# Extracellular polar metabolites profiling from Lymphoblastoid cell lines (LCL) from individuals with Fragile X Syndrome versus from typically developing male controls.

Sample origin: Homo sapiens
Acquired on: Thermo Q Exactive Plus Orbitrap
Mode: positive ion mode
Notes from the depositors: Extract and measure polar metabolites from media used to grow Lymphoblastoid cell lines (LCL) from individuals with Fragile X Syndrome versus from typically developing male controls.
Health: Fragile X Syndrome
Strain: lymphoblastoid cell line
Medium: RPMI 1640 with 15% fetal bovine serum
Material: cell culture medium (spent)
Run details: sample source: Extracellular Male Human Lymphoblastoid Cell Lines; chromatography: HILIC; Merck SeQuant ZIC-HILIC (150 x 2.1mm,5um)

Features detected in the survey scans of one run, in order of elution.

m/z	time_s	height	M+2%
99.100	834	2.3e4	-
232.169	834	2.3e4	-
132.981	834	2.2e4	-
234.185	835	3.9e4	-
108.058	835	2.7e4	-
230.174	837	2.7e4	-
122.060	837	2.2e4	-
154.109	838	4.0e4	-
242.907	838	3.2e4	-
137.107	838	2.7e4	-
251.185	838	2.6e4	-
184.133	838	2.5e4	-
158.991	838	2.3e4	-
138.102	840	3.1e4	-
186.185	840	2.6e4	-
122.096	841	2.7e4	-
206.067	841	2.7e4	-
97.065	841	2.2e4	-
340.267	843	3.2e4	-
190.050	843	2.6e4	-
133.061	843	2.0e4	-
223.954	844	5.8e4	-
89.073	844	3.1e4	-
131.081	844	2.6e4	-
74.117	844	2.2e4	-
258.938	846	2.7e4	-
123.092	846	2.4e4	-
215.175	846	2.4e4	-
186.196	847	3.1e4	-
201.160	847	2.8e4	-
220.894	847	2.6e4	-
188.005	847	2.5e4	-
107.086	847	2.2e4	-
111.020	849	3.2e4	-
155.106	849	2.7e4	-
201.972	850	5.9e4	-
140.971	850	3.0e4	-
199.996	850	2.6e4	-
170.154	850	1.9e4	-
244.097	852	5.0e4	-
199.169	852	3.0e4	-
236.998	852	2.6e4	-
268.176	852	2.3e4	-
262.906	853	5.5e4	-
130.164	853	3.7e4	-
213.148	853	2.9e4	-
150.102	853	2.7e4	-
99.100	853	2.4e4	-
485.289	854	3.3e4	-
110.097	854	2.8e4	-
172.146	854	2.3e4	-
279.101	854	2.3e4	-
183.101	854	2.0e4	-
182.117	856	2.5e4	-
244.902	857	3.5e4	-
242.879	857	2.8e4	-
175.131	857	2.8e4	-
215.157	857	2.5e4	-
197.153	857	2.4e4	-
117.074	860	3.4e4	-
132.981	860	2.2e4	-
236.149	860	2.1e4	-
108.058	862	3.0e4	-
194.905	862	2.3e4	-
202.921	863	2.3e4	-
272.258	865	4.2e4	-
216.878	865	3.5e4	-
115.954	865	2.3e4	-
203.006	866	1.0e5	-
180.904	866	3.4e4	-
313.175	866	3.1e4	-
155.081	866	2.4e4	-
232.169	868	3.1e4	-
79.022	868	2.8e4	-
185.117	868	2.7e4	-
258.938	868	2.4e4	-
105.111	869	3.1e4	-
164.128	869	2.6e4	-
181.031	869	2.6e4	-
119.090	869	2.2e4	-
87.092	871	4.2e5	-
130.154	871	4.8e4	-
220.206	871	2.6e4	-
122.060	871	2.4e4	-
200.128	871	2.3e4	-
196.064	872	3.2e4	-
187.108	872	2.0e4	-
124.041	873	1.2e5	-
251.185	873	2.9e4	-
156.918	873	2.7e4	-
212.212	873	2.6e4	-
201.160	875	2.3e4	-
213.148	875	2.3e4	-
230.175	876	3.4e4	-
123.092	876	2.5e4	-
149.096	876	2.5e4	-
155.106	876	2.4e4	-
170.154	876	2.0e4	-
131.081	878	2.9e4	-
185.128	878	2.5e4	-
